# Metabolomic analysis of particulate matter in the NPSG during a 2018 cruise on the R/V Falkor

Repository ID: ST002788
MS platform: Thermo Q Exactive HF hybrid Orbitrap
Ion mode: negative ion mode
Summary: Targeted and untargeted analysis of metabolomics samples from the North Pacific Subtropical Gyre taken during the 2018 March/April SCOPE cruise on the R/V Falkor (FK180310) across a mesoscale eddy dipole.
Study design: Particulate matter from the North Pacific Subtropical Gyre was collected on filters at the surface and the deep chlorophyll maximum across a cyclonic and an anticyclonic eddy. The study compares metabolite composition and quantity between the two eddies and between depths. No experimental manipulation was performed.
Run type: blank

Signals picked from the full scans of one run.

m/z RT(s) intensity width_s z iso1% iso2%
89.013 1167 1.7e5 17 - - -
179.057 1167 1.4e5 15 - - -
105.935 1167 1.1e5 12 - - -
174.067 1167 9.7e4 6 - - -
147.030 1167 9.7e4 9 - - -
172.976 1168 3.8e5 61 - - -
304.921 1168 2.5e5 16 - - -
674.775 1168 1.2e5 7 - - -
213.073 1168 1.2e5 20 - - -
101.035 1168 1.0e5 9 - - -
114.985 1169 2.5e5 22 - - -
238.949 1170 4.0e5 17 - - -
61.036 1170 2.0e5 14 - - -
118.941 1170 8.8e4 5 - - -
278.942 1171 9.5e4 7 - - -
61.027 1171 2.1e5 7 - - -
280.906 1171 2.0e5 13 - - -
293.406 1171 1.6e5 14 - - -
240.946 1171 1.4e5 12 - - -
557.816 1172 1.2e5 7 - - -
399.371 1172 1.0e5 8 - - -
206.937 1173 4.8e5 18 - - -
196.935 1173 2.8e5 24 - - -
292.906 1174 4.5e5 9 - - -
259.920 1174 2.8e5 7 - - -
288.887 1174 1.9e5 22 - - -
247.912 1174 1.7e5 11 - - -
100.972 1174 1.6e5 5 - - -
60.974 1174 1.5e5 23 - - -
161.082 1174 1.4e5 15 - - -
60.967 1174 1.2e5 5 - - -
158.975 1174 1.1e5 15 - - -
239.923 1175 3.0e5 16 - - -
280.898 1175 1.3e5 6 - - -
370.892 1175 1.2e5 16 - - -
61.027 1176 2.7e5 18 - - -
210.078 1176 1.1e5 15 - - -
163.062 1177 6.6e5 22 - - -
107.024 1177 6.4e5 10 - - -
60.870 1177 5.6e5 12 - - -
159.067 1177 4.7e5 20 - - -
147.067 1177 3.2e5 5 - - -
431.856 1177 2.6e5 5 - - -
152.046 1177 2.2e5 13 - - -
94.004 1177 2.1e5 5 - - -
179.057 1177 1.2e5 5 - - -
248.927 1178 7.4e5 35 - - -
124.051 1178 5.5e5 6 - - -
162.066 1178 4.0e5 42 - - -
138.066 1178 3.6e5 6 - - -
460.857 1178 1.5e5 8 - - -
484.836 1179 4.2e5 12 1 47 -
365.884 1179 2.9e5 24 - - -
333.880 1179 1.6e5 18 - - -
214.081 1179 1.2e5 9 - - -
208.935 1179 1.1e5 13 - - -
345.888 1180 3.5e5 15 - - -
325.892 1180 2.3e5 23 - - -
60.957 1180 2.3e5 19 - - -
84.008 1180 1.2e5 12 - - -
458.859 1181 7.6e5 42 - - -
394.851 1181 7.2e5 42 - - -
247.931 1182 6.1e5 32 - - -
398.870 1182 2.9e5 26 - - -
283.264 1182 1.9e5 23 - - -
136.051 1182 7.9e5 15 - - -
81.045 1182 5.7e5 10 - - -
97.040 1182 3.7e5 5 - - -
107.043 1182 3.6e5 5 - - -
186.078 1182 3.1e5 31 - - -
300.894 1182 1.8e5 23 - - -
82.029 1183 7.0e5 11 - - -
122.035 1183 6.9e5 9 - - -
65.997 1183 6.3e5 5 - - -
66.009 1183 5.9e5 13 - - -
150.066 1183 5.4e5 5 - - -
98.024 1183 4.7e5 5 - - -
86.024 1183 4.6e5 6 - - -
590.803 1183 4.5e5 21 - - -
177.077 1183 2.9e5 28 - - -
69.008 1183 2.8e5 16 - - -
379.875 1183 2.2e5 29 - - -
114.019 1183 2.0e5 12 - - -
284.906 1184 3.2e5 44 - - -
60.947 1184 2.8e5 23 - - -
61.036 1184 2.2e5 17 - - -
61.017 1184 2.1e5 9 - - -
353.877 1184 1.8e5 23 - - -
220.950 1185 2.2e5 26 - - -
270.917 1185 2.1e5 23 - - -
353.896 1186 4.1e5 37 - - -
119.024 1186 3.3e5 28 - - -
172.062 1186 2.3e5 22 - - -
580.814 1186 1.8e5 7 - - -
243.919 1186 1.3e5 7 - - -
121.028 1186 1.2e5 12 - - -
434.844 1187 6.0e5 33 - - -
431.856 1187 1.7e5 5 - - -
459.860 1187 1.5e5 17 - - -
392.887 1187 1.5e5 23 - - -
81.014 1187 1.1e5 8 - - -
60.870 1189 6.6e5 10 - - -
61.114 1190 6.2e5 25 - - -
354.892 1190 4.9e5 36 - - -
189.078 1190 2.9e5 39 - - -
137.035 1190 2.6e5 40 - - -
152.046 1190 2.6e5 6 - - -
238.913 1190 2.1e5 25 - - -
120.019 1190 1.9e5 18 - - -
246.898 1190 1.6e5 17 - - -
610.799 1190 1.3e5 5 - - -
121.051 1190 7.4e5 14 - - -
157.051 1190 4.6e5 21 - - -
284.408 1190 4.2e5 19 - - -
173.046 1190 3.5e5 9 - - -
144.056 1190 3.3e5 11 - - -
557.817 1190 3.2e5 20 - - -
164.046 1190 2.8e5 18 - - -
675.281 1190 2.8e5 9 - - -
198.078 1190 2.7e5 12 - - -
160.051 1190 2.3e5 6 - - -
166.061 1190 2.3e5 19 - - -
191.057 1190 2.3e5 10 - - -
180.925 1190 1.6e5 14 - - -
239.930 1191 5.3e5 21 - - -
419.868 1191 4.5e5 51 - - -
525.832 1191 2.5e5 20 - - -
630.795 1191 1.7e5 5 - - -
345.378 1191 1.4e5 8 - - -
643.793 1192 3.1e5 11 - - -
380.871 1192 2.4e5 23 - - -
760.084 1192 2.0e5 5 - - -
337.888 1193 7.2e5 43 - - -
304.902 1193 5.6e5 38 - - -
451.852 1193 3.6e5 30 - - -
504.835 1193 3.2e5 26 - - -
527.831 1193 2.6e5 7 - - -
310.935 1193 1.9e5 7 - - -
207.953 1193 1.8e5 16 - - -
549.818 1194 6.1e5 36 - - -
251.919 1194 3.2e5 8 - - -
500.816 1194 3.2e5 22 - - -
213.073 1194 1.7e5 13 - - -
376.881 1195 8.1e5 15 - - -
90.009 1196 3.7e5 16 - - -
323.899 1196 3.6e5 26 - - -
496.836 1197 6.8e5 29 - - -
537.820 1197 1.9e5 24 - - -
443.354 1198 5.0e5 55 - - -
443.853 1198 4.8e5 80 - - -
390.871 1199 6.7e5 45 - - -
66.009 1199 6.1e5 4 - - -
98.024 1199 3.0e5 5 - - -
177.947 1199 2.8e5 11 - - -
208.954 1199 1.9e5 8 - - -
93.008 1200 4.6e5 16 - - -
133.051 1200 4.4e5 17 - - -
202.073 1200 3.4e5 17 - - -
842.724 1200 3.0e5 14 - - -
74.024 1200 2.5e5 45 - - -
190.073 1200 2.4e5 5 - - -
185.975 1200 2.3e5 22 - - -
60.967 1200 2.2e5 11 - - -
180.926 1200 1.5e5 11 - - -
311.892 1201 7.8e5 34 - - -
732.427 1201 2.2e5 9 - - -
190.943 1202 7.9e5 101 - - -
463.850 1202 6.5e5 25 - - -
454.853 1202 2.7e5 20 - - -
60.974 1202 2.0e5 23 - - -
675.279 1203 3.9e5 46 - - -
227.331 1203 3.1e5 33 - - -
314.918 1203 2.5e5 13 - - -
116.024 1203 2.0e5 16 - - -
692.782 1203 1.5e5 11 - - -
61.017 1204 4.8e5 20 - - -
190.954 1204 1.9e5 26 - - -
761.749 1205 3.7e5 20 - - -
697.109 1205 2.6e5 6 - - -
377.881 1205 2.0e5 14 - - -
310.935 1205 1.9e5 10 - - -
357.884 1206 7.5e5 44 - - -
410.867 1206 7.1e5 54 - - -
838.057 1206 5.0e5 6 - - -
60.967 1206 3.1e5 32 - - -
814.232 1206 2.2e5 12 - - -
139.050 1206 1.8e5 10 - - -
704.765 1206 1.7e5 9 - - -
516.333 1207 6.9e5 16 - - -
92.024 1207 6.8e5 7 - - -
569.315 1207 5.2e5 31 - - -
110.035 1207 5.0e5 12 - - -
108.019 1207 4.5e5 13 - - -
95.024 1207 4.0e5 12 - - -
121.040 1207 3.8e5 11 - - -
111.055 1207 3.4e5 12 - - -
161.046 1207 3.0e5 30 - - -
368.872 1207 2.2e5 31 - - -
61.009 1207 2.0e5 9 - - -
100.039 1207 1.3e5 10 - - -
65.013 1207 8.0e5 7 - - -
125.035 1207 4.0e5 13 - - -
149.046 1207 3.8e5 20 - - -
724.763 1207 3.0e5 12 - - -
111.019 1207 3.0e5 20 - - -
152.046 1207 2.5e5 14 - - -
133.040 1207 2.3e5 4 - - -
146.035 1207 2.2e5 4 - - -
177.077 1207 1.7e5 11 - - -
99.019 1207 1.7e5 4 - - -
144.056 1207 1.4e5 8 - - -
187.062 1208 3.0e5 26 - - -
97.040 1208 2.5e5 8 - - -
204.970 1208 2.1e5 32 - - -
114.935 1208 1.7e5 9 - - -
251.919 1209 2.8e5 9 - - -
376.869 1209 2.6e5 8 - - -
675.778 1210 5.6e5 16 - - -
845.726 1210 3.7e5 12 - - -
61.998 1210 1.7e5 11 - - -
157.122 1210 1.6e5 5 - - -
292.912 1212 3.1e5 10 - - -
258.909 1212 2.8e5 35 - - -
634.298 1212 2.3e5 9 - - -
249.977 1212 1.7e5 7 - - -
256.927 1214 2.3e5 35 - - -
735.750 1215 3.6e5 17 - - -
288.896 1215 3.2e5 11 - - -
720.265 1215 2.4e5 6 - - -
556.806 1216 6.8e5 18 - - -
833.722 1216 5.1e5 15 - - -
752.764 1216 3.1e5 9 - - -
651.781 1216 3.1e5 14 - - -
606.783 1216 2.3e5 5 - - -
124.971 1217 4.6e5 73 - - -
739.428 1217 3.4e5 9 - - -
750.760 1217 2.4e5 13 - - -
458.832 1217 2.3e5 14 - - -
270.929 1218 5.9e5 81 - - -
454.853 1218 5.0e5 22 - - -
82.974 1218 4.0e5 15 - - -
725.098 1218 2.2e5 12 - - -
708.269 1219 4.8e5 38 - - -
261.918 1219 2.6e5 23 - - -
134.035 1220 7.7e5 13 - - -
175.062 1220 7.0e5 9 - - -
61.002 1220 6.6e5 9 - - -
171.067 1220 6.4e5 12 - - -
157.051 1220 5.8e5 5 - - -
162.067 1220 4.0e5 12 - - -
187.062 1220 3.4e5 12 - - -
243.919 1220 3.4e5 22 - - -
189.078 1220 3.1e5 14 - - -
369.386 1221 4.6e5 29 - - -
781.244 1221 3.4e5 27 - - -
60.957 1221 3.1e5 64 - - -
168.961 1221 2.9e5 53 - - -
177.946 1221 2.8e5 18 - - -
270.942 1221 2.3e5 9 - - -
256.927 1221 2.0e5 10 - - -
157.122 1221 1.9e5 7 - - -
123.055 1222 7.6e5 5 - - -
82.040 1222 6.5e5 9 - - -
131.035 1222 6.4e5 4 - - -
95.024 1222 6.0e5 5 - - -
167.960 1222 4.5e5 42 - - -
108.019 1222 4.0e5 11 - - -
99.019 1222 3.0e5 7 - - -
138.066 1222 2.5e5 6 - - -
787.401 1222 2.3e5 13 - - -
111.055 1223 4.2e5 11 - - -
716.756 1223 3.7e5 20 - - -
874.702 1223 3.6e5 9 - - -
692.783 1223 3.6e5 39 - - -
712.100 1223 2.8e5 8 - - -
185.971 1223 2.6e5 37 - - -
602.802 1224 6.0e5 6 - - -
622.297 1224 5.7e5 17 - - -
697.107 1224 4.9e5 20 - - -
754.752 1224 4.5e5 15 - - -
527.831 1224 4.5e5 41 - - -
710.118 1224 4.0e5 9 - - -
814.733 1224 3.4e5 14 - - -
728.761 1224 3.4e5 39 - - -
663.807 1225 4.4e5 32 - - -
682.766 1225 4.2e5 22 - - -
227.328 1225 4.1e5 74 - - -
782.743 1225 3.1e5 8 - - -
82.974 1225 2.7e5 6 - - -
634.298 1225 2.7e5 4 - - -
676.777 1225 2.5e5 9 - - -
653.793 1225 2.2e5 9 - - -
655.788 1226 6.8e5 21 - - -
708.767 1226 5.3e5 11 - - -
177.946 1226 3.3e5 24 - - -
114.935 1226 3.0e5 11 - - -
667.284 1226 3.0e5 16 - - -
689.774 1226 2.9e5 4 - - -
803.742 1226 2.8e5 8 - - -
74.024 1226 2.7e5 11 - - -
98.024 1226 2.6e5 18 - - -
119.024 1226 2.4e5 17 - - -
376.906 1226 2.3e5 6 - - -
754.418 1227 7.1e5 19 - - -
845.726 1227 6.4e5 18 - - -
689.441 1227 6.1e5 25 - - -
878.708 1227 6.0e5 19 - - -
719.430 1227 5.6e5 23 - - -
258.909 1227 2.5e5 11 - - -
145.978 1228 5.3e5 55 - - -
803.071 1228 5.0e5 26 3 111 -
704.767 1228 4.3e5 15 - - -
825.060 1228 4.2e5 34 - - -
747.247 1228 4.1e5 39 - - -
788.733 1228 3.7e5 21 - - -
843.718 1228 2.6e5 4 - - -
362.892 1228 2.2e5 4 - - -
457.839 1228 1.7e5 4 - - -
610.793 1228 1.5e5 5 - - -
800.730 1229 4.2e5 49 - - -
227.332 1229 4.1e5 18 - - -
146.979 1229 3.8e5 19 - - -
204.970 1229 3.6e5 23 - - -
838.392 1230 7.2e5 10 - - -
315.402 1230 7.0e5 16 2 54 -
769.773 1230 6.2e5 17 - - -
843.382 1230 5.3e5 17 - - -
402.372 1230 4.2e5 20 - - -
284.898 1230 2.4e5 11 - - -
187.955 1230 2.3e5 11 - - -
711.432 1230 6.9e5 18 - - -
60.870 1230 4.1e5 6 - - -
735.747 1230 4.0e5 15 - - -
419.867 1230 2.1e5 5 - - -
602.303 1231 7.3e5 16 - - -
124.001 1231 6.6e5 45 - - -
724.771 1231 3.8e5 24 - - -
663.775 1231 2.8e5 7 - - -
190.954 1231 2.4e5 18 - - -
845.224 1232 7.5e5 23 - - -
768.084 1232 5.5e5 11 - - -
790.073 1232 5.3e5 17 - - -
335.398 1232 4.8e5 24 - - -
895.368 1232 3.5e5 15 - - -
314.918 1232 3.3e5 22 - - -
697.776 1232 2.3e5 11 - - -
141.980 1232 1.6e5 7 - - -
661.451 1233 7.5e5 12 - - -
676.110 1233 7.3e5 6 - - -
697.440 1233 3.7e5 28 - - -
822.754 1233 3.1e5 18 - - -
648.454 1233 3.1e5 14 - - -
752.766 1233 2.7e5 9 - - -
60.980 1233 1.7e5 6 - - -
808.062 1234 6.5e5 7 - - -
821.721 1234 5.9e5 10 - - -
313.918 1234 4.4e5 26 - - -
874.702 1234 3.6e5 38 - - -
527.331 1235 7.5e5 40 - - -
759.407 1235 6.9e5 9 - - -
817.398 1235 6.4e5 12 - - -
855.726 1235 5.9e5 12 - - -
782.075 1235 5.3e5 10 - - -
102.989 1235 4.2e5 42 - - -
739.428 1235 4.1e5 26 - - -
97.040 1235 3.7e5 15 - - -
74.024 1235 2.4e5 23 - - -
878.209 1236 6.1e5 40 - - -
885.695 1236 5.7e5 19 - - -
795.403 1236 5.1e5 11 - - -
724.762 1236 4.9e5 15 - - -
171.960 1236 4.8e5 18 - - -
761.251 1236 4.6e5 61 - - -
514.820 1236 4.2e5 19 - - -
860.382 1236 4.0e5 15 - - -
814.233 1236 4.0e5 31 - - -
614.300 1236 2.8e5 22 - - -
788.089 1236 2.5e5 4 - - -
313.903 1236 2.3e5 12 - - -
114.935 1236 2.2e5 18 - - -
794.729 1237 6.8e5 23 - - -
277.925 1237 6.7e5 35 - - -
789.739 1237 6.0e5 35 - - -
760.084 1237 5.5e5 15 - - -
564.798 1237 2.6e5 9 - - -
387.879 1237 2.4e5 7 - - -
873.380 1237 7.3e5 21 - - -
732.428 1237 7.1e5 20 3 103 -
245.958 1237 6.1e5 28 - - -
483.867 1237 5.8e5 20 - - -
60.870 1237 5.6e5 36 - - -
788.732 1237 3.2e5 10 - - -
185.975 1237 2.7e5 7 - - -
179.986 1237 1.7e5 9 - - -
246.942 1238 6.3e5 44 - - -
239.929 1238 4.5e5 10 - - -
644.298 1238 2.7e5 31 - - -
61.027 1238 2.6e5 77 - - -
781.243 1238 2.2e5 9 - - -
767.749 1239 6.4e5 5 - - -
